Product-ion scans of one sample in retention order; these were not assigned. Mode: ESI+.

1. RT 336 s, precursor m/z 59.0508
mz	Relative
43.020	1000
42.013	102
59.048	82
41.041	71

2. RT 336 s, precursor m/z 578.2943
mz	Relative
233.081	1000
578.301	351
339.114	345
525.337	239
137.058	171
321.118	149
85.065	125
157.067	104
263.123	101
215.066	92
211.138	91
208.091	90
57.072	79
219.079	62

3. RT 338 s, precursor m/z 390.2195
mz	Relative
173.081	1000
373.204	789
111.044	696
133.065	618
163.079	587
373.187	541
107.050	449
155.066	191
83.053	186
155.072	127
331.157	93
105.069	78
91.058	49

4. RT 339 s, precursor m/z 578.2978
mz	Relative
339.122	1000
441.194	336
441.177	253
295.104	207
307.100	175
178.059	161
325.109	145
321.113	144
307.116	141
137.059	47

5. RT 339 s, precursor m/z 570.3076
mz	Relative
181.086	1000
163.083	781
562.362	622
457.276	561
107.049	543
147.082	424
207.101	252
119.048	191
105.069	179
86.097	162
214.162	128
213.171	128
109.096	91

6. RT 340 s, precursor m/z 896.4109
mz	Relative
896.404	1000
155.069	258
241.107	145
413.174	112
879.390	111
345.151	102
327.144	82
449.203	75
259.118	73
173.080	64
603.252	64
431.192	63
431.164	54
793.328	50

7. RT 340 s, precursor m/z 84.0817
mz	Relative
42.036	1000
41.041	246
43.056	143
57.938	56

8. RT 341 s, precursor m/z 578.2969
mz	Relative
339.120	1000
307.085	869
307.110	497
321.112	423
441.179	397
325.117	341
137.063	276
324.044	255
145.098	228
327.127	171
85.069	131
175.078	62
86.094	44

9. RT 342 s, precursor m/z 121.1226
mz	Relative
43.056	1000
41.041	980
41.052	138
91.052	80
61.066	65

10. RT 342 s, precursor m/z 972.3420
mz	Relative
661.166	1000
661.211	420
799.230	333
121.065	308
781.243	152
937.328	111
661.133	93
541.081	63

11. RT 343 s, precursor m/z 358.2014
mz	Relative
46.068	1000
80.051	948
277.202	231
153.088	57
95.086	45

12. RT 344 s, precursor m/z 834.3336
mz	Relative
251.091	1000
209.080	553
191.072	506
381.133	480
311.126	357
274.276	206
757.278	188
834.323	99
505.195	95
443.160	78
161.060	67
177.054	63
505.168	59
193.086	44

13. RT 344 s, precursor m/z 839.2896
mz	Relative
839.292	1000
779.262	430
274.082	331
527.187	248
311.125	231
274.270	230
587.197	224
191.067	107
209.080	100
587.179	75
251.089	73
214.071	68
183.036	42
215.068	34

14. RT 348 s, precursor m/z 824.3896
mz	Relative
824.399	1000
155.069	366
274.279	333
345.165	236
241.107	156
431.192	132
327.145	127
807.400	114
807.338	105
259.119	97
69.035	70
173.076	62
807.375	57
531.240	46

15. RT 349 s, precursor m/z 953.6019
mz	Relative
935.589	1000
917.604	226
917.566	200
786.519	173
574.352	169
556.358	119
673.439	80
457.279	66
286.277	63
655.429	56
936.627	54
360.233	42
132.103	40

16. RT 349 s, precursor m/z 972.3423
mz	Relative
661.157	1000
799.240	825
937.324	595
121.067	388
799.215	378
955.334	301
817.267	208
799.262	103
541.124	57
121.061	53
457.298	52

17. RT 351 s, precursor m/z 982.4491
mz	Relative
982.444	1000
155.071	223
241.104	146
345.154	144
603.264	105
413.172	98
173.081	78
259.123	74
517.241	72
327.137	67
449.197	63
965.393	58
69.036	51
793.365	42

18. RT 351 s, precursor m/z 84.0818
mz	Relative
42.037	1000
41.043	186
43.058	141

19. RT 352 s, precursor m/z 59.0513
mz	Relative
43.020	1000
42.016	87
41.043	47
59.049	41

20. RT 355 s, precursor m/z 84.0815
mz	Relative
42.037	1000
41.042	230
43.057	207
57.937	71

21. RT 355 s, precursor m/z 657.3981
mz	Relative
639.394	1000
308.195	639
379.237	534
492.330	504
481.287	318
290.276	234
492.309	169
621.349	152
447.304	97
280.178	77
594.350	74
235.182	47
86.098	42

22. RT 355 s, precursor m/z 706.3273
mz	Relative
706.330	1000
155.069	785
241.108	567
334.299	419
290.272	297
603.269	180
69.036	152
413.169	149
327.165	133
345.158	102
195.118	77
334.281	67
177.053	49
689.292	48

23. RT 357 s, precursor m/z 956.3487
mz	Relative
801.251	1000
121.065	576
663.185	529
939.323	452
525.115	188
645.181	80
543.124	63
241.122	63
783.244	55
681.208	54
921.273	54
956.339	45
819.262	41

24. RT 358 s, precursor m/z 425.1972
mz	Relative
323.128	1000
425.200	590
291.101	461
137.060	307
199.078	303
276.083	264
161.063	202
248.078	188
203.082	181
260.085	179
231.082	145
263.106	129
259.075	115
292.116	109

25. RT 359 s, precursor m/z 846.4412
mz	Relative
415.209	1000
119.085	223
432.236	204
281.138	104
135.080	82

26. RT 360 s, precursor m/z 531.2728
mz	Relative
119.086	1000
531.276	200
133.065	129
263.126	94

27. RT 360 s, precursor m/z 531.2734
mz	Relative
119.086	1000
531.274	190
133.065	142
263.128	102

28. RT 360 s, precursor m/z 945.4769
mz	Relative
531.271	1000
119.087	282
415.214	107
397.208	89
263.125	52

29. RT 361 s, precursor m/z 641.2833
mz	Relative
434.183	1000
367.147	894
300.110	700
233.075	434
434.687	338
119.085	302
166.038	264
453.158	260
185.015	117
144.023	90
454.160	75
525.188	70
391.115	60
227.080	58

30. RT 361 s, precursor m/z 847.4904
mz	Relative
415.211	1000
416.216	949
119.086	340
432.238	248
433.242	237
281.139	108
135.081	107
120.089	101
282.142	56

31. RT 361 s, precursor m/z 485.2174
mz	Relative
383.145	1000
351.121	354
291.098	204
119.084	130
217.039	127
229.085	115
353.110	112
337.108	97
263.111	97
276.073	88
368.117	76
351.101	75
321.085	71
201.096	71

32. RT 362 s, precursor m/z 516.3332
mz	Relative
102.127	1000
259.049	291
119.085	245
516.328	164
319.082	161
248.002	142
217.051	133
98.975	126
185.004	123
277.079	120
429.303	112
229.050	109
382.080	106
107.084	94

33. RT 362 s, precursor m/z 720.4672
mz	Relative
415.209	1000
119.085	281
432.238	213
135.080	101
281.136	54

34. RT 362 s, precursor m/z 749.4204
mz	Relative
437.192	1000
438.201	131
749.424	100
335.219	99
432.250	71
335.242	49
439.192	41

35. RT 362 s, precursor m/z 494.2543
mz	Relative
80.051	1000
119.086	436
415.211	179
135.081	87

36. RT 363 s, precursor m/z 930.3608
mz	Relative
516.155	1000
415.213	853
119.086	710
281.141	180
135.081	178
397.192	115
930.373	94
107.089	92
453.164	65
281.166	51
432.246	48
930.348	47
111.043	41

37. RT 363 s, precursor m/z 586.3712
mz	Relative
119.086	1000
415.210	585
135.081	305
281.139	235
437.196	81
295.119	67
107.083	65
438.190	46
415.233	44
91.056	42

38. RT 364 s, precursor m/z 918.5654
mz	Relative
415.211	1000
432.235	440
119.084	110
281.140	63
417.219	47

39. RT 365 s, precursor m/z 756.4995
mz	Relative
324.287	1000
415.222	870
443.208	360
710.378	342
307.255	262
738.380	232
324.274	231
323.135	230
119.084	210
135.077	124
81.071	115
307.271	112
432.228	89
127.116	48

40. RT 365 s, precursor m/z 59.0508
mz	Relative
43.020	1000
42.013	114
41.041	70
42.890	45
59.052	45

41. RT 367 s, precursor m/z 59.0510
mz	Relative
43.020	1000
42.013	80
41.042	66

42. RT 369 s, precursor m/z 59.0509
mz	Relative
43.020	1000
42.013	113
53.007	60
41.041	53
59.049	42

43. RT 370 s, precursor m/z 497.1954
mz	Relative
497.194	1000
441.167	37

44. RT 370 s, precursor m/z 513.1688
mz	Relative
513.172	1000
163.077	302
107.051	200
189.097	118
101.062	87
133.068	25

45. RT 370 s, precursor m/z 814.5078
mz	Relative
687.429	1000
669.442	648
687.472	422
409.290	407
659.434	310
529.341	278
642.431	204
522.351	138
416.257	123
227.179	121
314.210	107
659.472	103
453.342	86
556.357	47

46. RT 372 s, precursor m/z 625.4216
mz	Relative
316.221	1000
332.213	569
381.264	488
292.220	320
157.098	313
625.421	312
607.407	308
353.240	235
253.148	199
60.082	194
86.095	174
221.089	93
195.105	87
86.102	58

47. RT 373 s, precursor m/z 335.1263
mz	Relative
335.127	1000
81.070	35

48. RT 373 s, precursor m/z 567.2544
mz	Relative
567.256	1000
567.236	381
567.342	159
567.315	63
567.135	31

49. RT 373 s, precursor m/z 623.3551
mz	Relative
623.363	1000
294.233	217
294.253	145
277.216	70

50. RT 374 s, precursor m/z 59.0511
mz	Relative
43.021	1000
42.013	103
41.042	82
54.009	76
53.004	41

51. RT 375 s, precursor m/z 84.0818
mz	Relative
42.036	1000
41.042	148
43.057	138
57.938	58

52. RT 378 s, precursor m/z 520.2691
mz	Relative
520.266	1000
421.309	585
46.069	400
187.147	240
89.062	83
80.048	39

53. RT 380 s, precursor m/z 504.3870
mz	Relative
487.341	1000
451.317	999
469.335	868
423.326	859
405.321	344
433.306	338
441.335	287
213.162	250
201.158	218
441.289	180
195.042	179
369.292	164
469.271	148
451.340	145

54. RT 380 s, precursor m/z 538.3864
mz	Relative
213.163	1000
326.246	838
281.056	815
439.328	741
312.227	624
283.049	595
305.173	579
425.319	547
184.081	540
185.166	451
86.099	449
121.104	365
282.051	334
199.141	312

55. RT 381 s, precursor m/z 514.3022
mz	Relative
514.299	1000
496.358	278
322.182	112
280.175	63
248.145	59
496.296	56
211.146	54
119.093	27
112.021	26
105.073	26
81.073	22
173.131	16
133.063	14

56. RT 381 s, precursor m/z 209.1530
mz	Relative
209.151	1000
179.104	657
194.128	424
193.120	396
163.074	133
137.057	97
123.042	77
69.075	54
81.071	47
178.098	47
153.096	43
151.110	43
67.050	43
123.079	39

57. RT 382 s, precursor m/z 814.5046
mz	Relative
687.445	1000
669.439	488
522.354	347
814.506	295
409.278	270
670.445	220
659.450	156
296.204	146
743.465	133
314.208	129
293.212	83
461.271	78
145.067	73
687.414	64

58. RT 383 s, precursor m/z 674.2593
mz	Relative
674.256	1000
527.307	206
345.159	133
471.178	117
69.036	112
155.072	112
487.146	40

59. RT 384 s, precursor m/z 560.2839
mz	Relative
289.085	1000
321.115	659
542.332	616
560.289	487
184.078	319
391.149	291
454.145	251
339.128	162
316.163	157
441.196	124
423.181	91
203.089	42

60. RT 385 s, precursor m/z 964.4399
mz	Relative
964.440	1000
155.069	182
241.107	137
327.145	98
961.398	62
499.216	60
947.408	51
517.228	43
345.155	40
585.261	34
413.192	34
69.037	29
413.177	25
431.211	20

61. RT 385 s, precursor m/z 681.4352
mz	Relative
681.440	1000
663.617	683
602.396	506
602.365	434
489.304	326
602.424	325
461.301	316
645.612	225
263.143	215
227.179	178
395.184	176
381.398	173
376.236	172
277.158	147

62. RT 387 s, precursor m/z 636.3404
mz	Relative
383.146	1000
485.216	483
368.126	158
486.223	91
229.095	62
229.081	41

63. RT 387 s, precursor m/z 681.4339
mz	Relative
602.400	1000
390.252	178
645.654	137
277.149	100
681.427	94
381.373	94
489.333	80
263.146	78
381.390	47

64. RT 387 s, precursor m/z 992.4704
mz	Relative
992.470	1000
969.392	189
969.357	100
453.161	43
883.332	36
155.070	25
602.380	25
603.397	20
327.140	15
539.200	14
517.213	9

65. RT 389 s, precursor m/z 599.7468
mz	Relative
83.050	1000
327.143	496
227.091	471
411.123	303
425.121	299
399.113	283
499.161	214
426.116	206
281.068	141
499.665	137
55.056	132
349.138	129
101.059	127
265.038	125

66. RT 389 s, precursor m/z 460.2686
mz	Relative
425.241	1000
229.050	224
257.044	167
460.270	149
442.313	146
201.052	99
231.063	53
163.077	44

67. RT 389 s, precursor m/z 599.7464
mz	Relative
83.050	1000
227.092	689
327.144	597
425.115	326
499.667	293
349.123	214
101.061	165
97.029	151
399.113	142
426.101	136
365.083	125
55.057	113
127.041	111
199.027	108

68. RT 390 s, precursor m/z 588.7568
mz	Relative
83.051	1000
227.091	742
245.104	475
101.063	310
209.079	281
309.135	247
471.197	212
327.153	157
55.056	149
489.205	132
127.042	116
109.029	113
97.028	108
328.144	98

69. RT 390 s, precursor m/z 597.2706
mz	Relative
83.050	1000
327.144	828
227.092	814
245.102	583
489.195	380
209.081	184
101.060	145
309.134	131
471.189	112
453.174	107
571.230	107
127.039	87
55.056	73
507.202	65

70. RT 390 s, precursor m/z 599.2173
mz	Relative
599.216	1000
83.049	428
399.112	269
499.167	258
227.092	221
336.098	207
327.148	177
425.113	135
281.067	112
235.028	110
97.028	99
436.152	91
101.060	79
365.091	76

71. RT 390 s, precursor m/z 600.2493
mz	Relative
83.050	1000
327.145	662
227.092	541
409.150	372
500.168	365
328.144	283
97.028	235
109.031	226
84.054	224
349.132	216
55.057	211
101.060	211
309.129	192
500.667	152

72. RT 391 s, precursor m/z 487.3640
mz	Relative
451.321	1000
469.338	639
423.323	485
187.145	430
433.304	409
159.115	397
405.311	396
189.163	349
177.159	340
201.157	335
199.148	333
441.332	330
235.173	301
197.132	276

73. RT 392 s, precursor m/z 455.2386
mz	Relative
455.242	1000
221.115	145
203.106	120
437.205	104
437.401	68
381.138	63
399.131	61
353.137	57
247.099	44
353.124	41
222.068	32
437.426	27
239.088	27
135.114	25

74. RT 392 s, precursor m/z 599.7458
mz	Relative
83.050	1000
281.073	646
425.109	603
499.663	534
426.111	494
327.146	312
227.091	260
101.058	240
499.164	238
55.057	237
97.030	196
557.176	188
245.103	167
349.120	149

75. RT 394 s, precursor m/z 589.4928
mz	Relative
294.243	1000
572.329	649
346.181	504
279.156	401
278.249	278
302.303	254
86.097	252
277.224	226
196.172	219
459.256	179
293.208	179
227.091	157
337.213	153
221.156	124

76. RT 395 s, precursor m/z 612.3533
mz	Relative
163.080	1000
316.228	699
107.049	432
181.085	396
317.233	394
175.074	390
75.045	338
147.073	298
402.991	296
357.073	278
121.060	270
145.066	266
159.092	248
163.072	220

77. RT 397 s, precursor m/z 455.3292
mz	Relative
455.330	1000
353.145	118
419.305	96
381.136	92
363.267	90
176.146	83
145.108	76
203.178	67
203.096	45
135.119	18

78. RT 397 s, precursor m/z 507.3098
mz	Relative
507.303	1000
463.316	163
159.119	38

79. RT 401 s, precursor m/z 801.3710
mz	Relative
155.069	1000
69.035	474
241.106	287
345.162	250
173.082	199
87.046	125
671.297	87
449.215	71
330.178	61
277.115	56
191.090	47

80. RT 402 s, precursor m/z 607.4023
mz	Relative
607.399	1000
296.253	144
589.412	87
294.229	82
339.279	66
280.246	60
338.269	44
247.201	19

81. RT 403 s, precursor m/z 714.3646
mz	Relative
714.369	1000
580.341	353
163.073	321
177.089	172
133.063	149
580.372	141
325.140	116
145.069	113
580.362	112
147.078	107
107.050	85
193.087	82
239.101	73
147.084	71

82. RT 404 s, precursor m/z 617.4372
mz	Relative
558.368	1000
320.257	838
445.285	334
332.199	278
530.373	248
319.245	172
318.243	172
617.432	169
298.222	117
599.442	111
417.288	93
411.291	92
295.240	88
349.157	85

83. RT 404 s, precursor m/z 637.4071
mz	Relative
558.363	1000
332.199	303
530.370	297
513.335	206
417.288	195
287.178	178
442.309	141
219.116	134
366.282	128
80.050	115
513.361	108
445.276	101
445.291	101
411.285	97

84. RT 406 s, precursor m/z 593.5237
mz	Relative
296.258	1000
279.230	458
280.267	154
278.244	61
261.228	49
95.088	46
280.235	45

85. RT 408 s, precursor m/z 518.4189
mz	Relative
223.171	1000
296.256	190
279.230	145
105.065	74
318.236	51
81.068	43
501.334	43
472.293	42

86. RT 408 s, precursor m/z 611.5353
mz	Relative
280.262	1000
316.225	510
318.240	421
223.175	211
245.231	203
318.250	141
210.182	123
281.283	114
263.257	110
263.238	91
357.074	85
281.260	85
333.205	82
319.246	81

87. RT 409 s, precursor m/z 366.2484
mz	Relative
302.229	1000
300.212	467
348.246	373
348.229	279
302.243	155
133.064	92
69.043	75
320.243	71
302.266	69
69.046	50
109.097	42

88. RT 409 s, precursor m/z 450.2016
mz	Relative
119.086	1000
133.064	539
433.180	395
320.255	275
181.088	242
147.085	208
223.130	135
107.049	131
135.079	126
163.077	69
105.072	65
320.264	65
147.075	44

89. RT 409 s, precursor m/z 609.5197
mz	Relative
296.260	1000
280.264	754
297.262	340
279.229	302
263.230	267
312.251	261
278.243	219
314.335	175
281.259	165
81.072	140
355.065	124
320.251	118
119.084	108
223.152	98

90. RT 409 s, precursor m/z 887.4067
mz	Relative
318.240	1000
320.265	390
327.144	263
318.259	259
155.068	248
241.108	226
345.156	152
431.182	151
413.178	148
517.241	124
328.143	99
173.081	72
69.036	60
155.077	45

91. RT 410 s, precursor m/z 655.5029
mz	Relative
318.239	1000
280.261	223
360.248	175
263.235	133
249.092	97
80.048	55
163.076	52

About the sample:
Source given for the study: unidentified soil organisms
Acquired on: TripleTOF 5600
Material: soil
Method: positive mode, TripleTOF 5600
Title: Nitrogen deposition soil samples
Tags: untargeted soil metabolomics
